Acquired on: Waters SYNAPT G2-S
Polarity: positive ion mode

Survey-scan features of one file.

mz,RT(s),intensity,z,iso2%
259.167,484,1.5e3,-,-
351.214,484,1.1e3,-,-
466.296,484,6.2e2,1,-
148.112,484,3.2e2,-,-
245.152,484,2.8e2,-,-
101.965,484,2.8e2,-,-
200.201,488,3.3e2,-,-
321.239,488,2.6e2,-,-
249.183,491,2.1e3,-,-
367.246,491,5.3e2,-,-
295.226,491,3.5e2,-,-
235.205,491,3.1e2,-,-
279.194,491,3.0e2,-,-
273.095,491,2.8e2,-,-
245.099,491,2.7e2,-,-
195.088,491,2.5e2,-,-
261.183,491,2.4e2,-,-
177.129,491,2.0e2,-,-
317.120,491,1.8e2,-,-
281.172,496,9.4e2,-,-
286.312,496,9.3e2,-,-
436.345,496,7.9e2,1,-
325.197,496,5.4e2,-,-
165.991,496,4.7e2,-,-
215.089,496,2.6e2,-,-
329.208,499,1.3e3,-,-
321.204,499,5.3e2,-,-
126.960,499,5.1e2,-,-
133.064,504,1.1e3,-,-
109.076,504,3.3e2,-,-
365.234,504,2.9e2,-,-
107.968,504,2.8e2,-,-
244.845,504,1.7e2,-,-
263.198,507,1.5e3,-,-
287.199,507,7.3e2,-,-
311.126,507,4.4e2,-,-
239.087,507,4.0e2,-,-
236.174,507,3.0e2,-,-
178.122,507,2.4e2,-,-
100.510,512,4.8e2,-,-
215.889,512,2.2e2,-,-
326.378,519,7.4e2,-,-
329.210,519,7.2e2,-,-
561.361,519,6.2e2,-,-
517.331,519,5.7e2,-,-
605.385,519,5.3e2,-,-
257.135,519,4.9e2,-,-
581.004,524,2.2e3,-,-
277.213,524,2.1e3,-,-
279.192,524,1.8e3,-,-
133.086,524,4.8e2,-,-
317.116,527,2.3e3,-,-
149.023,527,2.3e3,-,-
625.356,527,5.5e2,-,-
319.225,527,4.8e2,-,-
157.084,527,3.9e2,-,-
530.320,532,8.9e2,-,-
573.842,532,6.2e2,-,-
313.214,540,2.3e3,-,-
683.432,540,2.3e3,-,-
473.344,540,1.6e3,-,-
228.232,540,1.5e3,-,-
517.369,540,1.0e3,-,-
343.223,540,7.9e2,-,-
349.232,540,5.3e2,-,-
321.240,540,4.4e2,-,-
221.163,540,2.9e2,-,-
297.204,540,2.0e2,-,-
291.230,544,1.7e3,-,-
550.430,544,1.4e3,-,-
685.433,544,5.2e2,-,-
300.884,544,3.8e2,-,-
235.206,544,3.3e2,-,-
177.112,544,3.0e2,-,-
137.107,544,2.5e2,-,-
399.213,547,1.1e3,-,-
156.042,547,5.2e2,-,-
244.845,547,3.2e2,-,-
303.230,547,2.9e2,-,-
315.229,552,1.2e3,-,-
575.410,552,1.1e3,-,-
663.470,552,4.0e2,-,-
308.207,552,3.4e2,-,-
441.301,552,3.3e2,-,-
751.516,552,2.4e2,-,-
305.246,555,1.2e3,-,-
677.475,555,1.0e3,-,-
307.224,555,6.6e2,-,-
242.849,555,5.4e2,-,-
164.931,555,3.9e2,-,-
707.129,555,3.9e2,-,-
346.788,555,3.8e2,-,-
446.808,555,3.7e2,-,-
377.326,555,3.7e2,-,-
145.105,555,3.5e2,-,-
355.247,555,3.3e2,-,-
306.245,555,3.2e2,-,-
225.109,555,3.1e2,-,-
152.022,555,3.1e2,-,-
338.343,555,2.7e2,-,-
465.378,555,2.6e2,-,-
405.260,555,2.4e2,-,-
473.344,560,1.3e3,-,-
684.201,560,7.8e2,1,-
103.076,560,4.5e2,-,-
622.470,560,4.2e2,-,-
153.066,560,3.2e2,-,-
265.142,560,3.2e2,-,-
271.116,560,3.1e2,-,-
427.244,564,2.3e3,-,-
200.863,564,9.9e2,-,-
220.111,564,6.4e2,-,-
345.239,564,5.5e2,-,-
226.159,564,5.4e2,-,-
217.081,564,4.2e2,-,-
104.071,564,3.7e2,-,-
295.225,564,3.4e2,-,-
180.114,564,2.8e2,-,-
138.055,564,2.0e2,-,-
371.255,568,1.1e3,-,-
233.078,568,9.8e2,-,-
236.168,568,8.6e2,-,-
319.260,568,6.7e2,-,-
224.030,568,6.4e2,-,-
317.136,568,6.3e2,-,-
393.296,568,5.7e2,-,-
293.171,568,5.7e2,-,-
137.071,568,5.7e2,-,-
317.208,568,5.5e2,-,-
261.147,568,5.4e2,-,-
305.157,568,5.3e2,-,-
391.283,568,4.8e2,-,-
241.178,568,4.8e2,-,-
221.114,568,4.2e2,-,-
121.040,568,4.1e2,-,-
664.516,568,3.9e2,-,-
481.314,568,3.7e2,-,-
263.163,568,3.5e2,-,-
338.109,568,3.2e2,-,-
280.193,568,2.9e2,-,-
234.982,568,2.6e2,-,-
207.099,568,2.4e2,-,-
166.109,568,2.3e2,-,-
249.049,568,2.1e2,-,-
151.098,568,2.1e2,-,-
255.158,568,1.7e2,-,-
166.084,572,2.0e3,-,-
261.110,572,1.9e3,-,-
171.149,572,1.8e3,-,-
301.075,572,1.6e3,-,-
187.126,572,1.4e3,-,-
201.074,572,1.3e3,-,-
383.277,572,1.2e3,-,-
213.146,572,1.1e3,-,-
427.303,572,1.0e3,-,-
185.115,572,1.0e3,-,-
339.251,572,6.9e2,-,-
136.049,572,6.5e2,-,-
128.954,572,6.0e2,-,-
686.198,572,5.1e2,-,-
333.277,572,4.9e2,-,-
685.197,572,4.6e2,-,-
235.129,572,4.4e2,-,-
175.085,572,4.3e2,-,-
273.131,572,4.2e2,-,-
251.128,572,3.9e2,-,-
182.058,572,3.9e2,-,-
524.824,572,3.8e2,-,-
158.030,572,3.3e2,-,-
325.198,572,3.1e2,-,-
705.134,572,3.0e2,-,-
291.157,572,2.9e2,-,-
410.856,572,2.7e2,-,-
352.104,572,2.2e2,-,-
427.213,572,2.1e2,-,-
215.089,575,8.2e2,-,-
242.847,575,7.3e2,-,-
285.203,575,6.1e2,-,-
232.898,575,5.1e2,-,-
287.146,575,4.1e2,-,-
277.105,575,3.8e2,-,-
249.184,575,2.9e2,-,-
457.273,575,2.6e2,-,-
275.162,575,2.4e2,-,-
377.204,575,2.0e2,-,-
706.128,575,1.9e2,-,-
369.261,580,1.9e3,-,-
252.876,580,1.5e3,-,-
174.082,580,1.0e3,-,-
207.111,580,8.1e2,-,-
273.095,580,6.5e2,-,-
270.280,580,5.9e2,-,-
310.834,580,4.6e2,-,-
343.172,580,3.6e2,-,-
165.139,580,3.4e2,-,-
231.145,580,3.1e2,-,-
175.035,580,2.8e2,-,-
796.773,580,2.6e2,-,-
326.378,580,2.6e2,-,-
770.850,580,2.5e2,-,-
